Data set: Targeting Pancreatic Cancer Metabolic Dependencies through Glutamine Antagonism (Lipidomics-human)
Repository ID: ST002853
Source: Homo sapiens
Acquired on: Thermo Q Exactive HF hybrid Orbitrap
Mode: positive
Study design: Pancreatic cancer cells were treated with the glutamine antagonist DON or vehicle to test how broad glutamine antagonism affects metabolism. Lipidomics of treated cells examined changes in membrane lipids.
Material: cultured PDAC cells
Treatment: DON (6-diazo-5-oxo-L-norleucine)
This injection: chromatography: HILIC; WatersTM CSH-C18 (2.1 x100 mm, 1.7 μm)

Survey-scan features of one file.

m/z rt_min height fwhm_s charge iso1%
124.0395 5.24 5.0e4 26 - -
77.7453 5.24 2.9e4 15 - -
111.0556 5.26 9.0e4 247 - -
233.9147 5.31 1.0e5 149 - -
121.5144 5.31 3.6e4 7 - -
122.0603 5.31 2.3e4 33 - -
229.1546 5.33 7.9e4 33 1 11
303.9247 5.33 5.0e4 95 - -
183.1017 5.33 4.5e4 31 - -
275.0813 5.33 3.2e4 30 - -
219.0795 5.36 2.3e4 25 - -
212.1519 5.38 4.9e4 10 - -
113.1076 5.40 5.7e4 262 - -
144.9514 5.40 3.2e4 14 - -
251.9885 5.47 3.6e4 23 - -
288.0318 5.47 3.5e4 22 - -
175.1078 5.47 2.6e4 30 - -
225.0845 5.49 1.3e5 22 - -
248.1602 5.49 4.0e4 26 - -
240.1017 5.49 2.9e4 24 - -
286.9979 5.49 2.5e4 24 - -
157.0972 5.54 5.2e4 27 - -
295.2568 5.54 4.2e4 49 - -
75.0560 5.54 2.5e4 22 - -
72.0815 5.58 1.4e5 39 - -
185.0922 5.62 4.8e4 30 - -
247.1663 5.65 1.7e5 165 - -
113.0349 5.65 4.5e4 15 - -
145.9855 5.67 1.1e5 238 - -
235.9128 5.67 9.2e4 147 - -
117.0661 5.67 8.2e4 16 - -
268.2377 5.67 6.1e4 35 - -
121.4699 5.67 4.1e4 12 - -
89.0715 5.67 4.1e4 20 - -
77.7664 5.67 3.8e4 7 - -
118.0865 5.67 3.5e4 39 - -
236.0915 5.67 3.3e4 24 - -
189.1234 5.67 2.4e4 52 - -
217.1074 5.69 2.3e4 31 - -
268.0272 5.72 9.5e4 7 - -
121.5157 5.72 3.8e4 17 - -
148.1331 5.72 2.5e4 19 - -
152.0818 5.74 2.8e4 40 - -
202.9215 5.76 6.1e4 62 - -
282.1906 5.76 3.7e4 27 - -
203.9556 5.78 2.7e4 61 - -
131.0638 5.80 1.6e5 16 - -
124.0413 5.80 5.1e4 77 - -
136.0330 5.82 4.5e4 20 - -
136.0230 5.82 3.4e4 8 - -
485.9855 5.82 3.2e4 36 - -
371.0807 5.82 3.2e4 23 - -
121.5388 5.82 3.0e4 16 - -
77.7339 5.82 2.9e4 31 - -
106.0529 5.82 2.7e4 107 - -
479.1906 5.85 9.6e4 20 1 17
121.5165 5.85 6.3e4 15 - -
119.0353 5.85 5.0e4 16 - -
137.0588 5.85 4.2e4 21 - -
121.4949 5.85 3.8e4 13 - -
77.7779 5.85 3.7e4 27 - -
375.2133 5.85 3.1e4 25 - -
108.0811 5.85 2.5e4 187 - -
121.4725 5.87 6.3e4 8 - -
77.7677 5.87 5.1e4 9 - -
253.2466 5.87 4.8e4 31 - -
77.7450 5.87 4.6e4 11 - -
294.0996 5.87 3.1e4 17 - -
121.4500 5.87 2.6e4 16 - -
372.0768 5.89 1.3e5 21 - -
191.0484 5.89 5.3e4 20 - -
105.9539 5.89 4.0e4 211 - -
121.4737 5.89 3.3e4 9 - -
279.1586 5.89 2.7e4 45 - -
100.0219 5.89 2.3e4 19 - -
212.1499 5.91 6.4e4 24 - -
220.1756 5.91 6.3e4 15 - -
121.4710 5.91 6.3e4 15 - -
77.7439 5.91 4.6e4 37 - -
77.7327 5.91 3.4e4 17 - -
121.5369 5.91 3.0e4 28 - -
219.1340 5.91 2.8e4 28 - -
226.2275 5.94 1.8e5 29 - -
77.7452 5.94 4.8e4 15 - -
275.1457 5.94 4.1e4 61 - -
290.0849 5.94 3.3e4 19 - -
166.0646 5.94 3.0e4 76 - -
121.4486 5.94 2.9e4 38 - -
269.1852 5.94 2.5e4 23 - -
212.0388 5.96 6.4e4 61 - -
77.7671 5.96 5.5e4 12 - -
140.0298 5.96 4.1e4 17 - -
144.9508 5.96 3.8e4 39 - -
77.7332 5.96 3.1e4 11 - -
77.7784 5.96 2.9e4 13 - -
229.0817 5.96 2.9e4 24 - -
122.0065 5.98 3.1e4 68 - -
176.0376 5.98 2.4e4 31 - -
93.0216 5.98 2.3e4 19 - -
134.0555 5.98 2.3e4 11 - -
305.1237 6.00 4.4e4 24 - -
276.1260 6.00 3.7e4 27 - -
77.7682 6.00 3.5e4 16 - -
121.5175 6.00 3.4e4 11 - -
382.3152 6.00 3.3e4 39 - -
246.1141 6.00 3.0e4 20 - -
485.9780 6.00 3.0e4 47 - -
97.0401 6.00 2.7e4 21 - -
228.2070 6.00 2.7e4 41 - -
198.1236 6.00 2.4e4 54 - -
77.7793 6.00 2.3e4 16 - -
154.0263 6.05 5.4e4 13 - -
186.1140 6.05 3.2e4 8 - -
187.1066 6.05 2.6e4 9 - -
220.0581 6.07 7.8e4 16 - -
154.0950 6.07 5.6e4 5 - -
121.4718 6.07 4.2e4 11 - -
155.0581 6.09 3.4e4 9 - -
77.7766 6.09 2.6e4 12 - -
184.0969 6.11 1.3e5 22 1 10
121.5139 6.11 5.5e4 20 - -
121.4916 6.11 3.6e4 9 - -
214.1547 6.11 3.0e4 24 - -
126.0551 6.11 2.5e4 26 - -
324.0911 6.11 2.5e4 20 - -
258.0735 6.11 2.3e4 21 - -
485.9700 6.11 2.3e4 11 - -
132.1020 6.14 5.3e4 33 - -
171.0766 6.14 3.1e4 20 - -
155.0583 6.16 4.2e4 9 - -
207.1241 6.16 3.5e4 142 - -
77.7654 6.16 3.5e4 5 - -
172.1525 6.16 2.8e4 32 - -
182.0562 6.20 4.8e4 20 - -
137.9839 6.23 5.8e4 66 - -
186.1142 6.23 3.3e4 26 - -
186.9441 6.25 2.7e4 61 - -
178.0533 6.25 2.3e4 15 - -
162.9291 6.27 6.6e4 65 - -
272.1600 6.27 3.9e4 19 - -
128.0708 6.29 1.4e5 23 - -
121.4717 6.29 2.8e4 7 - -
328.1386 6.29 2.8e4 26 - -
90.0556 6.39 1.9e5 22 - -
74.0608 6.39 9.5e4 12 - -
77.7456 6.39 2.5e4 8 - -
132.0657 6.41 1.8e5 22 1 4
124.0414 6.41 5.4e4 33 - -
105.0663 6.43 3.9e4 19 - -
141.0509 6.46 6.0e4 92 - -
218.0801 6.46 2.3e4 15 - -
212.1496 6.48 5.9e4 8 - -
100.0398 6.48 3.5e4 21 - -
370.1535 6.50 6.2e4 24 1 16
192.0868 6.50 2.4e4 22 - -
85.0291 6.50 2.3e4 20 - -
96.9578 6.52 5.1e4 65 - -
146.1176 6.52 4.0e4 20 - -
187.1441 6.52 3.6e4 15 - -
166.9802 6.55 1.6e5 141 - -
156.0656 6.60 4.1e4 26 - -
120.1045 6.64 8.9e4 6 - -
77.7438 6.71 7.3e4 5 - -
300.1200 6.71 6.4e4 22 - -
77.7321 6.71 4.7e4 7 - -
242.1575 6.71 4.1e4 15 - -
137.0686 6.71 3.0e4 8 - -
216.1422 6.71 2.6e4 18 - -
298.1140 6.71 2.5e4 15 - -
124.0438 6.71 2.5e4 11 - -
191.1107 6.71 2.3e4 10 - -
113.0348 6.73 1.3e5 15 - -
121.4691 6.73 1.0e5 6 - -
168.0689 6.73 8.5e4 36 - -
77.7321 6.73 6.2e4 7 - -
77.7778 6.73 5.8e4 7 - -
121.4894 6.73 4.7e4 21 - -
190.0498 6.73 3.4e4 14 - -
347.2419 6.73 2.8e4 7 - -
127.0872 6.73 2.6e4 8 - -
144.0656 6.76 1.1e5 22 - -
102.0468 6.76 9.9e4 7 - -
77.7655 6.76 8.2e4 8 - -
136.0757 6.76 7.0e4 14 - -
77.7767 6.76 6.6e4 13 - -
258.1696 6.76 5.8e4 17 - -
251.0541 6.76 3.3e4 27 - -
329.0044 6.76 3.3e4 38 - -
79.0424 6.76 2.9e4 217 - -
214.1799 6.76 2.5e4 7 - -
140.0212 6.76 2.5e4 69 - -
121.5138 6.78 1.5e5 8 - -
77.7434 6.78 1.4e5 10 - -
77.7766 6.78 1.1e5 5 - -
77.7660 6.78 8.3e4 7 - -
236.0725 6.78 7.8e4 31 - -
170.0922 6.78 7.7e4 32 - -
330.0590 6.78 6.6e4 17 - -
125.1075 6.78 6.0e4 7 - -
165.1136 6.78 5.0e4 186 - -
